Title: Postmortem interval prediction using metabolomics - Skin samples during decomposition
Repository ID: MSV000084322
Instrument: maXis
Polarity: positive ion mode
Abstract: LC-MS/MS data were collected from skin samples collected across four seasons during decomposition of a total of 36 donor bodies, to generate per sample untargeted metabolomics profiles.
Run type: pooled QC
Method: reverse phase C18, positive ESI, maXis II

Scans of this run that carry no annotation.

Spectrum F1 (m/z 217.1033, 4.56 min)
mz,intensity
104.9849,12
105.0344,97
139.0787,8
179.0099,23
195.0545,16
197.0141,11
204.0593,13
215.0194,27
217.0995,100

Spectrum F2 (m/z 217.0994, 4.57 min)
mz,intensity
95.0817,21
105.0317,100
131.9744,30
160.9861,38
180.0054,21
195.0430,22
196.9942,26
197.0166,56
198.0153,19
215.0270,85

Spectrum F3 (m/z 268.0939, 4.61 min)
mz,intensity
183.0390,43
184.1181,100
209.1176,56
212.1131,40
220.0875,54
229.1918,61
231.0483,25
235.0857,71
240.0478,29

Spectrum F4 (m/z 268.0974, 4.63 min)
mz,intensity
99.0555,40
160.9891,48
184.0883,50
184.1122,100
185.0928,8
209.1502,29
245.1578,34
249.1479,28
251.1604,29

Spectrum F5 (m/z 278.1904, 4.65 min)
mz,intensity
91.0567,41
105.0582,33
117.0564,35
190.0648,32
192.0922,51
203.0839,76
218.0688,39
231.1347,48
233.0901,33
233.1406,100

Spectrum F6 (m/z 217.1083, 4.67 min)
mz,intensity
105.0345,94
106.8798,4
179.0051,30
188.0038,15
199.0668,19
214.9931,13
217.1071,100

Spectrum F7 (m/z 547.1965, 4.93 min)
mz,intensity
233.0803,14
337.1039,100
338.1062,16
339.1105,4

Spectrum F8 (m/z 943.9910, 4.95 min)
mz,intensity
233.0861,11
303.0100,9
327.2150,9
337.0820,11
365.1399,12
420.8672,12
517.9473,12
546.0036,12
547.1589,9
944.0026,100

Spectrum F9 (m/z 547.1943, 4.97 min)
mz,intensity
233.0769,23
336.0900,9
336.1217,19
337.1053,100
338.1069,27
339.1247,6

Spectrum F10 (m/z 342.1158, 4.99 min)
mz,intensity
105.0341,11
149.0597,5
163.0753,100
164.0773,9
213.1096,6
268.0715,10
268.1017,29
280.0492,4
335.1013,7
340.0539,5

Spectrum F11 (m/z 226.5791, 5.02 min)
mz,intensity
113.9598,100
121.0203,48
149.0671,39
155.0877,71
178.0115,22
210.0825,38
212.1087,76

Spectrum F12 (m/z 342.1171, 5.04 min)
mz,intensity
105.0354,10
163.0371,13
163.0751,100
164.0674,12
164.0818,16
226.1203,5
268.0958,13

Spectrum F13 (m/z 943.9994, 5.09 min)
mz,intensity
300.1219,7
336.1121,12
337.1068,14
352.8727,7
365.1417,6
629.3719,6
632.3588,7
685.0820,7
903.1040,7
943.9977,100

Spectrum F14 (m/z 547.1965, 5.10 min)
mz,intensity
233.0801,13
336.1196,32
337.1071,100
338.1108,19
339.1171,4

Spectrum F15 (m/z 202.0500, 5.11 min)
mz,intensity
87.0289,18
103.0724,12
161.0882,29
165.9201,9
202.0470,100

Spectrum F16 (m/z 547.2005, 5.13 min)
mz,intensity
233.0825,9
336.1211,12
337.0463,7
337.1060,100
338.1104,28

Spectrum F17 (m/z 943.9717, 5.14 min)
mz,intensity
365.1312,100
455.2077,69
514.1499,69
574.1718,54
583.1135,63
631.0927,51
662.3287,61
741.4570,47
838.1515,73
849.4125,66

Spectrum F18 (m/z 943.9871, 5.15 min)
mz,intensity
417.0713,9
463.0861,9
466.9777,8
517.0405,8
544.8173,8
570.7906,9
631.0942,11
820.8928,9
880.3478,8
943.9777,100

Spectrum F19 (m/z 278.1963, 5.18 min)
mz,intensity
97.0923,72
105.0717,74
117.0725,70
127.0783,100
192.0919,81
197.0177,54
198.7720,78
210.8887,74
233.1330,74
257.0589,49

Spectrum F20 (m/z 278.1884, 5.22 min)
mz,intensity
159.0146,18
178.9963,27
191.0707,29
215.0092,23
218.1141,23
223.0931,30
231.0532,37
233.1320,100
233.1559,63
261.0875,40

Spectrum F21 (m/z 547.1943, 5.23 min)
mz,intensity
233.0760,15
234.0828,4
336.1252,6
337.1033,100
338.1076,18

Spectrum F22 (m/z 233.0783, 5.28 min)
mz,intensity
215.0998,2
233.0789,100

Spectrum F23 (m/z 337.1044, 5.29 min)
mz,intensity
336.0390,1
336.1232,13
336.9530,1
337.1045,100

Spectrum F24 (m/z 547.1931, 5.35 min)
mz,intensity
233.0757,19
336.1248,6
337.1073,100
338.1077,15

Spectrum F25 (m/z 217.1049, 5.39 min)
mz,intensity
105.0320,64
106.0381,21
113.9681,14
158.9410,25
178.9905,9
199.1251,22
201.1526,28
217.1075,100

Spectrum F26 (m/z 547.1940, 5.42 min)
mz,intensity
233.0766,29
336.1122,5
337.1017,100
338.1074,34

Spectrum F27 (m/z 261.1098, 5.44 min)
mz,intensity
149.0723,27
189.1439,100
221.0709,71
227.0874,53

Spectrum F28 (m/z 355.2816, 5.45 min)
mz,intensity
181.1194,14
187.0447,20
209.1202,10
313.0701,11
331.2735,13
333.2847,16
339.2209,16
355.2784,100

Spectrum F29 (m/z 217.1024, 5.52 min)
mz,intensity
105.0311,61
106.0353,100
160.9601,46
178.9993,21
179.9807,47
198.0091,45
215.0310,47

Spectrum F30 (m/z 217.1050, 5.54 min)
mz,intensity
105.0317,100
160.9740,18
170.9719,24
182.1246,18
183.1031,12
186.0370,12
191.1335,16
214.9956,22
215.0267,27
217.1039,65

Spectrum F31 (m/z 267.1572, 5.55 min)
mz,intensity
85.1032,22
97.1044,16
120.0937,17
167.1149,8
185.1230,15
209.1125,10
217.0638,14
249.1565,9
265.1956,10
267.1559,100

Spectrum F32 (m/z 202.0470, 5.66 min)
mz,intensity
201.1494,25
201.1753,20
202.0027,17
202.0560,100
202.1333,9
202.1578,8

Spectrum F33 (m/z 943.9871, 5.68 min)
mz,intensity
364.0718,12
398.0636,22
419.0946,16
435.0273,13
533.9752,10
580.8754,11
585.2102,19
851.0316,15
942.2177,13
943.9926,100

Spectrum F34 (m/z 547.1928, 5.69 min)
mz,intensity
233.0782,16
337.1052,100
338.1034,20

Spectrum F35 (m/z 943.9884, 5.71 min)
mz,intensity
351.0616,19
379.0810,10
517.1433,5
535.0142,9
551.3216,14
562.2638,17
580.1818,13
601.3563,8
811.2406,10
943.9910,100

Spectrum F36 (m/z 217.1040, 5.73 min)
mz,intensity
105.0317,100
116.9039,17
144.0588,15
195.0441,23
195.9654,5
197.0016,6
201.0636,23
204.0580,23
215.0246,8
217.1056,68

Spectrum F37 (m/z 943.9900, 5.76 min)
mz,intensity
201.0849,94
261.0944,68
359.1552,100
424.7426,80
457.0423,88
627.1277,62
628.0707,68
741.9929,84
899.9242,98
940.3580,66

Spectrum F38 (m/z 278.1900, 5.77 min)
mz,intensity
95.0851,89
117.0592,100
179.0620,89
191.0974,66
207.1195,88
222.0776,77
233.1215,70
233.1811,85
234.1336,75
251.0875,89

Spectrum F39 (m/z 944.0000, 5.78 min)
mz,intensity
235.1516,8
291.0404,14
391.0625,11
508.9436,9
612.9830,9
624.9842,9
691.1935,9
736.0608,11
909.2866,8
943.9954,100

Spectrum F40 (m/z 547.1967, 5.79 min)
mz,intensity
233.0794,13
336.1222,7
337.1050,100
338.1084,30

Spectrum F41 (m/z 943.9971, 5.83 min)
mz,intensity
175.0934,5
336.9919,9
352.9391,7
385.2374,8
396.2031,6
497.1720,6
533.1765,7
541.7957,5
652.9701,6
944.0011,100

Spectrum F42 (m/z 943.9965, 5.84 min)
mz,intensity
102.0455,15
179.1094,30
209.1245,20
219.1284,14
271.1615,19
536.7766,19
553.2438,18
627.9475,20
751.0804,14
944.0010,100

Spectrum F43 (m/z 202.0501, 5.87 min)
mz,intensity
183.0364,30
185.1021,25
202.0500,100

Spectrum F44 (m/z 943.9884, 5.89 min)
mz,intensity
243.1614,32
338.1031,11
422.2393,12
424.1576,14
503.0855,13
504.9790,13
533.8321,14
639.2156,12
831.3078,18
943.9997,100

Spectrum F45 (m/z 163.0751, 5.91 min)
mz,intensity
104.9991,10
105.0353,39
163.0723,100

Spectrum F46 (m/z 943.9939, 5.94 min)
mz,intensity
294.9140,86
319.1122,53
337.0710,100
337.1058,59
338.0793,67
365.1386,92
456.6731,59
497.0769,55
656.9891,75
734.9373,55

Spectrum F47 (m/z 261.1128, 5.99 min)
mz,intensity
100.0810,100

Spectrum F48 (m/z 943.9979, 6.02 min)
mz,intensity
179.0740,10
271.1815,7
408.7258,11
560.7277,8
600.9128,7
627.0176,8
723.9446,9
869.1002,8
891.5103,7
943.9961,100

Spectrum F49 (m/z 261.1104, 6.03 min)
mz,intensity
125.1266,100

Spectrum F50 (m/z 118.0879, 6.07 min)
mz,intensity
118.0815,100

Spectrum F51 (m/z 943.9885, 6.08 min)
mz,intensity
125.0545,23
203.1281,18
270.9925,15
338.0839,16
341.0293,19
365.1278,35
564.9876,13
630.9905,15
735.0112,15
943.9955,100

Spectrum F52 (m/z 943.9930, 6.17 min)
mz,intensity
291.1814,15
365.1412,16
412.0354,14
441.0804,12
560.7430,17
605.1334,15
605.8931,14
627.1212,15
920.9458,14
943.9910,100

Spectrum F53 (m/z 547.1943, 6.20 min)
mz,intensity
233.0779,13
337.1052,100
338.0341,5
338.1068,20

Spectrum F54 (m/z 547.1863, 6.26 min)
mz,intensity
233.0764,17
337.1059,100
338.1094,22
339.1051,6

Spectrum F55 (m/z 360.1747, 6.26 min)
mz,intensity
105.0340,16
162.9267,8
163.0790,100
164.0747,13
165.1382,7
203.0592,10
295.1876,9
320.2394,10
337.2225,10
358.2638,7

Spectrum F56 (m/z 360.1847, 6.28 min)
mz,intensity
105.0318,14
162.9586,14
163.0734,100
164.0774,17
226.9266,7
293.1393,6
355.0798,4

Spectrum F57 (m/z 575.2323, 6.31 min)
mz,intensity
233.0823,17
261.0917,11
261.1141,13
277.0477,9
329.1499,9
337.1058,80
338.0873,10
365.0917,10
365.1368,100
366.1407,24

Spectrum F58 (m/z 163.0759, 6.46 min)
mz,intensity
105.0286,100

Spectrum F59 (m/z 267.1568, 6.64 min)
mz,intensity
99.0474,14
189.1259,24
195.1225,18
205.1967,16
227.0572,11
239.1499,18
240.1584,16
250.1411,22
265.1263,14
267.1537,100

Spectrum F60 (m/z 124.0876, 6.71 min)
mz,intensity
97.0564,11
115.9543,15
124.0893,100

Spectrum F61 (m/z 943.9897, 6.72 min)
mz,intensity
257.0546,8
281.1551,13
365.1262,24
389.0154,7
571.3046,8
664.3040,9
691.0598,9
739.2115,8
768.3543,10
944.0037,100

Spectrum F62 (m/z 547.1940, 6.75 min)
mz,intensity
233.0370,4
233.0721,11
337.0297,4
337.1060,100
338.1020,29

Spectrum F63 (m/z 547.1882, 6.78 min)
mz,intensity
233.0755,25
337.1031,100
338.1068,13

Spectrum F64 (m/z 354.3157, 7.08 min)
mz,intensity
99.1083,50
103.0502,51
111.0808,38
131.0817,43
132.0755,50
175.0222,50
232.9983,54
331.2883,51
331.3067,62
332.3009,100

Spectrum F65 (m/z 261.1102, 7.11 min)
mz,intensity
237.1058,8
259.1359,11
261.1142,100

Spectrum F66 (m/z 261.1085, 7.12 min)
mz,intensity
205.0501,100

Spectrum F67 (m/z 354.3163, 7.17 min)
mz,intensity
131.0952,32
133.0898,36
147.0844,37
233.0766,42
253.2768,34
256.1193,27
301.2027,44
331.3053,100
332.2996,81
354.3198,69

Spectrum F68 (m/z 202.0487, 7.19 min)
mz,intensity
118.0573,15
174.0422,14
184.1243,24
202.0490,100

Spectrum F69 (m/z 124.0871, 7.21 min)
mz,intensity
123.0040,7
123.0335,6
123.0777,10
124.0638,18
124.0888,100

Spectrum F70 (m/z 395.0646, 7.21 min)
mz,intensity
195.0936,13
223.0997,12
295.2865,14
302.0400,10
337.0082,8
337.0398,8
337.1075,100
338.1100,13
367.0126,7
373.0737,11

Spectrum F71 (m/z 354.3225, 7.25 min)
mz,intensity
80.0180,30
95.0155,19
149.0788,19
203.1411,22
313.3018,49
331.2912,47
333.2906,22
350.3270,20
352.2776,24
354.3218,100

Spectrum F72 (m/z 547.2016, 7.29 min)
mz,intensity
233.0360,4
233.0730,12
235.0743,4
337.1060,100
338.1101,24
339.0802,6

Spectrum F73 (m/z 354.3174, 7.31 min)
mz,intensity
113.0747,25
117.0727,17
230.1451,24
307.1928,17
313.2632,29
331.2657,20
331.3024,77
332.3011,37
333.3205,28
354.3158,100

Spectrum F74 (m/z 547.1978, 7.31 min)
mz,intensity
233.0774,28
251.1218,4
337.1068,100
338.1071,17

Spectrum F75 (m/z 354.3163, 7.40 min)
mz,intensity
117.0695,31
121.0583,31
125.1332,30
131.0807,40
158.0948,36
223.0457,53
233.0826,27
241.0590,31
331.3020,100
352.1258,44

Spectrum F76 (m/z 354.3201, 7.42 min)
mz,intensity
120.0498,32
251.2793,22
311.2757,17
313.2988,23
314.2477,17
315.2907,17
331.2502,32
331.3085,100
332.2928,39
352.3565,21

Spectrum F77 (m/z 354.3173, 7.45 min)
mz,intensity
129.0628,8
180.9840,9
217.2064,14
257.2272,10
295.1114,8
313.3038,10
329.3034,9
331.3051,41
349.3178,9
354.3185,100

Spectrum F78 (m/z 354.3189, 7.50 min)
mz,intensity
97.1016,16
117.0697,24
169.0984,16
216.9205,24
313.2766,21
313.2923,23
331.3030,39
334.2147,19
350.3238,16
354.3137,100

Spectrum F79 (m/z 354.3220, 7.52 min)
mz,intensity
222.0531,56
233.0705,41
251.2750,47
253.3008,61
285.1275,46
314.2816,58
331.2420,38
331.3062,100
331.7908,41
333.3208,40

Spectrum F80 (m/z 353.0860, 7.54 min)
mz,intensity
89.0428,43
226.9242,44
230.1511,42
259.2045,45
313.2928,46
331.2634,86
331.3089,92
349.3167,100
351.1214,65
351.2033,72

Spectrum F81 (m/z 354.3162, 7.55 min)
mz,intensity
131.0920,46
173.0968,25
289.1789,19
294.8513,18
331.2250,15
331.2753,36
331.2956,34
333.3055,20
352.2122,13
354.3133,100

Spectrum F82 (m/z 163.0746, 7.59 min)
mz,intensity
75.9149,8
105.0344,11
106.0412,11
131.0570,14
140.9903,12
163.0733,100

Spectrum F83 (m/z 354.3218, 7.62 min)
mz,intensity
135.0832,19
181.0876,21
226.9566,17
313.2912,21
314.2884,17
331.2460,19
331.2994,100
332.2838,22
332.3087,35
349.3104,20

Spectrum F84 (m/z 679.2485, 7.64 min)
mz,intensity
337.1040,55
338.1085,11
365.1356,100
366.1407,21

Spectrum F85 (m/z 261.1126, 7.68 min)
mz,intensity
184.1086,2
203.0492,8
261.1143,100

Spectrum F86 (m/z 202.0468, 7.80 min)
mz,intensity
185.1260,22
202.0470,100

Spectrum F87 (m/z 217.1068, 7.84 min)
mz,intensity
90.9780,100
106.0757,66
156.9969,63
215.0171,71

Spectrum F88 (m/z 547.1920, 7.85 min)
mz,intensity
233.0818,16
234.0796,6
336.9972,6
337.1033,100
338.1106,18
365.1414,5

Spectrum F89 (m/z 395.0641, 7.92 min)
mz,intensity
80.9378,12
217.0829,11
255.1629,11
337.0426,13
337.0986,100
339.1048,11
340.1808,10
353.2696,10
393.1465,11
393.3085,11

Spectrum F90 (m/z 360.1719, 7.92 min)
mz,intensity
105.0367,18
163.0731,100
205.0918,30
343.1253,17
343.1860,11
343.3055,26
358.2886,18

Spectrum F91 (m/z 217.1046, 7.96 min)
mz,intensity
105.0264,100
155.5453,49
200.0926,100

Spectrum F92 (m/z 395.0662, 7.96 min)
mz,intensity
159.1067,19
167.1027,12
261.0842,18
277.0461,11
337.0664,36
337.1069,100
338.0947,46
377.2650,10
377.3260,12
393.1604,12

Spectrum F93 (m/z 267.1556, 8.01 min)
mz,intensity
165.0717,18
171.0653,18
265.2475,11
267.1534,100

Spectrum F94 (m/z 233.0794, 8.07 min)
mz,intensity
96.9174,4
216.1527,4
233.0805,100

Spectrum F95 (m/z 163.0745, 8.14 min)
mz,intensity
105.0312,13
163.0725,100

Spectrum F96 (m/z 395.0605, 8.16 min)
mz,intensity
81.0658,15
195.1218,12
257.1283,20
337.0395,11
337.0972,100
338.1122,36
377.3200,12

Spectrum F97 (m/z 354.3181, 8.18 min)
mz,intensity
113.1248,13
278.1747,14
295.1420,13
313.2933,19
331.3044,75
332.3021,45
349.3087,19
352.2205,14
352.3638,14
354.3196,100

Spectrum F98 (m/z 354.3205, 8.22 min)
mz,intensity
99.0629,24
131.0775,18
222.0313,23
222.0551,23
233.0735,18
296.2803,22
298.7727,29
313.2876,33
331.3018,100
332.2947,36

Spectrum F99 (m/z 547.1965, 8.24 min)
mz,intensity
233.0340,7
233.0765,10
234.0816,7
288.0383,10
336.9864,8
337.0714,40
337.1068,100
337.2028,7
338.1114,28
339.0502,6

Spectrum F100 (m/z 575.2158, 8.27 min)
mz,intensity
205.0596,10
233.0825,14
234.0795,10
261.1129,25
337.0978,93
338.1108,30
365.0792,11
365.1357,100
366.1514,11
376.1667,13

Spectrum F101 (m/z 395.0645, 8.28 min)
mz,intensity
337.0876,100
338.1065,39
338.7959,6
340.3376,7
372.1843,10
377.3366,21
379.3529,17
393.2859,19

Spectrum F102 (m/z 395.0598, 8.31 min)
mz,intensity
171.9380,9
337.0337,10
337.1080,100
338.0859,13
338.1103,26
339.1010,10
361.1655,10
377.2773,18
377.3393,11
379.3265,14

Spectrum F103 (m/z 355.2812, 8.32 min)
mz,intensity
95.0160,7
217.0882,7
232.1569,6
289.0266,10
321.1667,6
331.3028,15
337.1454,7
339.2975,7
353.2560,6
355.2816,100

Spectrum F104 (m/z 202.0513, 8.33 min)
mz,intensity
166.8053,5
202.0477,100

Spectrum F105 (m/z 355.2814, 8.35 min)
mz,intensity
97.0468,15
111.1024,19
165.0885,15
185.1165,6
222.0493,8
231.1325,10
245.0750,13
331.2840,13
353.2343,14
355.2796,100

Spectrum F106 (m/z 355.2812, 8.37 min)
mz,intensity
218.0813,11
218.9145,8
222.0466,14
313.3077,9
319.1249,9
331.1932,7
331.2688,15
331.3098,14
353.1022,13
355.2843,100

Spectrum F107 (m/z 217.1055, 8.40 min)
mz,intensity
95.0856,100
181.1390,71

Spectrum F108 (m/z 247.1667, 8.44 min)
mz,intensity
80.9457,6
124.0877,100
125.0873,14
162.9017,11
247.1705,52

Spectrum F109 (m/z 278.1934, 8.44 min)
mz,intensity
91.0514,12
153.0798,9
191.0829,4
209.0787,14
231.9297,22
241.0406,16
278.1959,100

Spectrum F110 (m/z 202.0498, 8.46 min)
mz,intensity
87.0248,18
184.1020,22
202.0499,100

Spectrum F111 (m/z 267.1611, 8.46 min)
mz,intensity
206.1180,25
207.0151,71
249.2388,98
251.1973,100

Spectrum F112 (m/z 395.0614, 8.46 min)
mz,intensity
149.0596,14
253.0957,8
289.2284,11
337.1014,100
338.0620,11
338.1111,9
347.7354,9
351.9727,11
377.3222,9
393.2407,10

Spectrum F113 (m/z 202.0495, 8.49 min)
mz,intensity
133.8519,100

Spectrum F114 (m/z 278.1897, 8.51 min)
mz,intensity
87.0437,21
155.0878,15
178.0858,19
191.0800,5
205.0885,12
218.1147,13
232.0063,15
233.1254,22
278.1862,100

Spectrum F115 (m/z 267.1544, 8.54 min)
mz,intensity
123.1061,20
173.0987,17
265.1491,8
267.1565,100

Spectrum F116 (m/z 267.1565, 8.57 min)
mz,intensity
209.0894,19
267.1594,100

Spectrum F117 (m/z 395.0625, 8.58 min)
mz,intensity
82.9464,14
177.1622,14
216.0274,14
337.1079,100
338.0585,11
338.1110,40
361.2789,13
377.2079,12
377.3338,14
393.2305,11

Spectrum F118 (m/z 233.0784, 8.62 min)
mz,intensity
190.9115,3
233.0792,100
